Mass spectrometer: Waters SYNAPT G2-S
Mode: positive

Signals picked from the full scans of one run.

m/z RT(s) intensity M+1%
139.963 15 1.5e2 -
134.060 18 4.7e2 -
240.002 18 1.6e2 -
389.813 18 7.4e1 -
309.935 19 4.4e2 -
296.905 19 2.4e2 -
140.997 23 1.5e2 -
177.128 27 2.1e2 -
144.992 34 9.9e2 -
259.091 43 9.7e2 -
169.060 46 8.2e2 -
118.061 46 7.8e2 -
241.030 46 7.6e2 -
343.060 51 7.4e2 -
186.076 51 5.0e2 -
112.039 54 8.9e2 -
187.108 54 8.6e2 -
232.985 54 8.2e2 -
341.047 54 7.2e2 -
173.055 54 6.7e2 -
149.046 54 6.2e2 -
146.117 54 5.9e2 -
188.129 54 4.5e2 -
196.059 54 3.7e2 -
284.073 59 9.9e2 -
250.037 59 8.5e2 -
378.138 59 5.2e2 -
173.961 59 4.8e2 -
131.951 59 3.8e2 -
156.065 59 3.7e2 -
140.034 59 3.6e2 -
220.117 63 9.2e2 -
222.073 63 7.8e2 -
354.128 63 6.8e2 -
167.072 63 6.5e2 -
230.080 63 6.4e2 -
224.053 63 5.3e2 -
227.102 63 4.8e2 -
208.059 63 3.3e2 -
124.039 63 3.0e2 -
273.975 66 8.6e2 -
227.137 66 7.4e2 -
230.100 66 5.7e2 -
152.056 66 4.6e2 -
264.933 66 3.8e2 -
271.108 66 3.7e2 -
250.957 66 2.7e2 -
184.097 71 9.0e2 -
185.065 71 8.9e2 -
171.027 71 7.5e2 -
236.016 71 6.9e2 -
267.077 71 5.4e2 -
249.057 71 4.8e2 -
245.093 71 3.1e2 -
201.123 71 2.9e2 -
190.051 71 2.8e2 -
353.083 74 8.4e2 -
142.123 74 7.4e2 -
210.075 74 6.2e2 -
164.106 74 3.9e2 -
193.930 74 3.4e2 -
304.148 74 3.3e2 -
159.957 74 2.8e2 -
137.060 79 7.7e2 -
199.021 79 7.5e2 -
237.086 79 7.5e2 -
122.060 79 6.1e2 -
288.145 79 3.4e2 -
177.958 79 3.0e2 -
130.966 79 2.9e2 -
115.070 82 7.8e2 -
253.115 82 6.5e2 -
143.002 82 5.8e2 -
189.051 82 5.7e2 -
182.045 82 5.6e2 -
132.102 82 4.6e2 -
189.008 82 3.6e2 -
197.900 82 2.3e2 -
149.022 87 8.1e2 -
186.056 87 6.8e2 -
137.023 87 3.8e2 -
311.122 87 3.0e2 -
236.939 87 2.3e2 -
295.090 90 9.7e2 -
126.972 90 8.9e2 -
195.912 90 7.3e2 -
142.966 90 6.6e2 -
167.032 90 6.1e2 -
269.160 90 5.7e2 -
201.021 90 5.6e2 -
359.036 90 5.0e2 -
117.935 90 3.4e2 -
341.048 94 9.8e2 -
222.079 94 9.8e2 -
423.087 94 7.9e2 -
229.032 94 6.6e2 -
215.103 98 5.0e2 -
105.034 98 2.7e2 -
244.154 102 9.4e2 -
240.102 102 6.7e2 -
199.058 106 8.9e2 -
113.964 106 6.3e2 -
122.060 110 9.8e2 -
220.060 110 9.8e2 -
168.102 110 8.8e2 -
191.081 110 7.3e2 -
273.058 110 7.2e2 -
283.077 110 5.2e2 -
241.068 115 9.5e2 -
241.117 115 7.4e2 -
177.091 115 6.5e2 -
224.091 118 8.2e2 -
234.075 122 8.3e2 -
440.157 122 8.2e2 -
206.080 122 7.9e2 -
232.096 127 8.9e2 -
137.096 127 8.4e2 -
213.111 130 8.6e2 -
147.117 130 6.9e2 -
191.142 135 1.0e3 -
423.125 135 9.8e2 -
355.101 135 9.4e2 -
175.111 135 9.3e2 -
251.089 135 8.6e2 -
103.054 135 8.6e2 -
123.117 135 6.2e2 -
221.117 138 8.9e2 -
309.080 138 6.7e2 -
161.132 143 9.2e2 -
467.187 143 8.9e2 -
217.122 143 5.7e2 -
403.197 143 3.8e2 -
453.172 147 4.4e2 -
145.101 150 9.5e2 -
263.128 150 7.2e2 -
263.089 155 1.0e3 -
371.130 155 9.5e2 -
195.100 155 6.6e2 -
295.152 155 4.7e2 -
187.111 158 8.5e2 -
141.018 158 6.4e2 -
277.142 158 4.2e2 -
173.096 163 9.8e2 -
455.189 163 6.3e2 -
187.126 163 5.3e2 -
201.163 167 8.7e2 -
201.955 167 6.7e2 -
159.029 167 6.2e2 -
128.062 167 5.2e2 -
181.122 167 4.3e2 -
329.213 171 8.7e2 -
120.045 175 5.6e2 -
237.148 175 4.2e2 -
305.183 178 7.7e2 -
337.162 178 4.1e2 -
360.210 183 8.4e2 -
203.179 183 7.3e2 -
182.058 183 7.1e2 -
231.061 183 6.5e2 -
426.180 183 2.8e2 -
253.141 186 8.5e2 -
469.165 186 7.9e2 -
467.152 186 5.5e2 -
203.142 186 3.4e2 -
416.078 191 3.6e2 -
275.127 194 9.8e2 -
455.223 194 9.6e2 -
159.117 194 9.0e2 -
173.132 194 8.0e2 -
249.147 194 7.9e2 -
231.137 194 4.0e2 -
287.145 199 9.2e2 -
179.063 199 8.6e2 -
229.141 199 8.0e2 -
675.695 199 6.9e2 -
259.095 199 6.7e2 -
203.106 199 6.0e2 -
407.127 199 5.6e2 -
245.078 199 4.2e2 -
473.196 199 4.1e2 -
149.023 199 2.0e2 -
368.139 199 1.9e2 -
396.166 203 7.7e2 -
279.158 203 6.4e2 -
353.118 203 5.4e2 -
291.121 203 4.8e2 -
401.112 203 3.6e2 -
424.163 203 2.3e2 -
429.185 206 1.0e3 -
293.135 206 8.5e2 -
269.135 206 6.4e2 -
428.158 206 5.0e2 -
189.052 206 4.9e2 -
116.976 206 3.7e2 -
190.933 206 3.5e2 -
469.176 211 7.7e2 -
447.194 211 6.5e2 -
279.121 211 4.7e2 -
229.154 211 3.1e2 -
192.949 211 2.9e2 -
